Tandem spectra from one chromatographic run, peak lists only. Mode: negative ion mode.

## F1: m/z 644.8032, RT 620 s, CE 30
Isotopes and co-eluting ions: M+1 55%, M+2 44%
590.7800:151 608.7842:999 608.8021:230

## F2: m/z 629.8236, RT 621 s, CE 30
466.8923:378 482.8313:257 508.8330:241 510.8802:264 526.8322:999 526.8542:569 593.8218:332 593.8694:788 593.8905:207 593.9170:290 611.7682:241 611.8306:331 611.8896:241 629.8156:201

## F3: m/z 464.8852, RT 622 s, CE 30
43.0027:80 59.0157:94 317.8871:87 317.9047:58 318.8850:203 321.8891:146 361.9017:999 361.9492:93 383.8904:64 388.8914:128 403.8517:294 428.9434:101 446.8588:189 446.9073:310

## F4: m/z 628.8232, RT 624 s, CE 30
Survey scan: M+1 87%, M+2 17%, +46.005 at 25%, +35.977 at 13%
146.9677:207 422.8894:468 442.8363:359 525.8147:261 525.8412:391 525.8630:391 526.8369:653 542.9667:663 547.8317:999 592.8179:554 592.8282:831 592.8950:416 610.7675:422 610.8039:562

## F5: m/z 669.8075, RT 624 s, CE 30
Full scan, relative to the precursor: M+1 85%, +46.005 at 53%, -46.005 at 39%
465.8621:169 465.8893:225 522.8280:179 548.7913:122 548.8266:306 548.8488:183 548.9310:183 566.8117:124 566.8261:373 568.8434:249 633.7730:164 633.7990:525 651.7776:999 651.8368:500

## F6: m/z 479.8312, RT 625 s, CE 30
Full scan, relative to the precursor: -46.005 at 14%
116.9291:83 119.9484:47 242.1367:40 318.8914:205 360.8888:66 376.8471:266 380.8445:67 383.8835:51 400.8352:123 403.8650:187 443.8055:91 443.8487:999 444.8524:91 461.8362:74

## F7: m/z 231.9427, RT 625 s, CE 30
61.9889:999

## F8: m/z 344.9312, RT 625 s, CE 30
61.9901:267 259.9285:274 282.9483:999 282.9707:714

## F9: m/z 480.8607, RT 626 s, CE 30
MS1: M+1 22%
119.9440:71 361.8996:61 395.8788:43 400.8469:172 444.8383:999 444.8777:318 462.8613:46

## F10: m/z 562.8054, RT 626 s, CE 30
146.9623:69 162.9386:72 248.9762:209 339.8926:174 339.9164:209 362.8875:180 412.8149:346 471.9644:432 482.8244:250 500.8256:127 526.8353:999 526.8599:195 544.7869:221 544.8213:221

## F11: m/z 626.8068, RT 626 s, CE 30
422.8625:416 523.8301:154 590.8019:492 608.8137:999

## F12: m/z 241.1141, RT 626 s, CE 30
42.0017:260 43.0025:66 96.9608:66 151.0115:247 222.8606:999 222.9821:200 222.9953:250 225.0251:401

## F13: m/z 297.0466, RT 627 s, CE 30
45.0003:201 59.0151:574 61.9877:589 94.9826:219 119.0183:326 149.0074:867 214.9185:548 260.9261:362 264.9845:974 278.9375:999

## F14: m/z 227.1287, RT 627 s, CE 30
59.0143:578 61.9880:277 66.0012:355 95.0120:189 97.0707:191 109.0166:272 119.0152:265 123.0102:551 137.0162:397 148.9764:459 151.0089:298 183.0023:427 183.1366:705 208.9417:999

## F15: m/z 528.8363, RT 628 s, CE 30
146.9660:926 319.8735:335 407.9176:530 425.8424:929 448.8000:328 466.7973:405 466.8549:425 492.8146:572 492.8500:416 492.8701:999 492.8988:874 510.8404:508 510.8723:424 510.8934:731

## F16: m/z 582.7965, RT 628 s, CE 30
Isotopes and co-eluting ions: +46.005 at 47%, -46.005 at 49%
61.9890:106 146.9609:65 146.9691:82 162.8489:86 484.8265:272 502.7822:252 503.8038:151 528.8256:155 528.8506:259 546.7816:105 546.8207:900 546.8607:999 546.8882:158 564.7812:534

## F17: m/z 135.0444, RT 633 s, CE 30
59.9706:35 61.9888:160 75.9630:141 76.9691:999 79.9570:36 92.0286:108 94.9793:37 98.9490:202 99.9254:371 116.9491:48 120.0265:45

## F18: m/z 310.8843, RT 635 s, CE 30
59.0151:52 61.9891:69 183.0084:30 188.9406:57 204.9162:64 230.8599:36 274.8823:999 274.9041:39 292.8275:51 292.8947:30

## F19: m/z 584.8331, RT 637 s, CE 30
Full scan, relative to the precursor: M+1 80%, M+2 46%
146.9705:141 403.8468:39 446.8724:205 465.8293:42 465.8689:356 504.8076:44 548.8171:999 548.8314:500 548.8624:91 566.8008:138

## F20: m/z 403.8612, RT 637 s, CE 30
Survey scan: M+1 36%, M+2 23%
61.9905:146 146.9678:60 282.9593:83 317.8842:88 318.8790:89 318.8916:221 341.8773:138 385.9321:999

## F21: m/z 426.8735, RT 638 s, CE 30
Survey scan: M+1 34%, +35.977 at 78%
59.0140:803 60.9908:292 61.9885:588 96.9591:74 146.9695:362 341.8702:691 364.8537:999 364.8753:143 390.8679:443 390.8831:148 408.9049:453

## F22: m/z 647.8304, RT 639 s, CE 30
146.9658:364 468.8913:183 482.8380:267 500.8416:236 526.8243:835 526.8764:194 544.8285:474 544.8527:197 571.8757:202 611.7561:287 611.7963:215 611.8491:248 611.8665:156 629.8199:999

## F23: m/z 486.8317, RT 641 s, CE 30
116.9310:365 146.9661:999 265.1465:198 320.8570:238 354.8555:208 365.8878:381 383.8662:645 406.8616:335 424.8683:188 425.8560:228 450.8725:464 458.1171:237 468.8610:635 468.8787:682

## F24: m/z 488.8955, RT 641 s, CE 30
59.0157:422 60.9956:643 61.9849:216 146.9687:999

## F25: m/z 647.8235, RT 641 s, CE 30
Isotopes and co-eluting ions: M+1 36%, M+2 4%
146.9661:999

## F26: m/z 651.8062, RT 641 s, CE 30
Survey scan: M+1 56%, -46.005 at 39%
146.9700:191 548.8177:737 548.8409:737 566.8057:999

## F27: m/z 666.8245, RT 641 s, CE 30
529.8257:57 630.8159:999

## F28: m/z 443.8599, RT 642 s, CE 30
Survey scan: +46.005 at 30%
61.9906:349 146.9668:268 340.8584:772 340.8725:999 340.8965:91 358.8675:466 407.9093:298 425.8330:406 425.8776:609

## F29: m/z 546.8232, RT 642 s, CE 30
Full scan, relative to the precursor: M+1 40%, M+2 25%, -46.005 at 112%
61.9885:184 146.9645:999 443.8436:164 445.8421:110 448.8026:165 466.8853:112 510.8190:176 510.8412:59 528.9217:477

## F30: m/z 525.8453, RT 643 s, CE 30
146.9657:92 337.9123:57 364.8866:56 378.8442:100 388.8889:51 422.8623:999 440.8542:104 440.8723:54 463.8150:67 489.8173:95 489.8608:110 489.8945:76 489.9166:91 507.8349:198

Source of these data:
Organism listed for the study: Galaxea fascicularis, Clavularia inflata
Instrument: ABI Sciex 6600 TripleTOF
Preparation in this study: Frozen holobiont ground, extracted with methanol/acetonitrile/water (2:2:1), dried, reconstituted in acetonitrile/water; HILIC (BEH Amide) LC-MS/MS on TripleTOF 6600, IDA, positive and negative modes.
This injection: method: HILIC, negative mode; material: whole coral holobiont; time: 72 h; treatment: heat stress (33 °C); chromatography: HILIC; ACQUITY UPLC BEH Amide (100 x 2.1mm,1.7um)
Dataset: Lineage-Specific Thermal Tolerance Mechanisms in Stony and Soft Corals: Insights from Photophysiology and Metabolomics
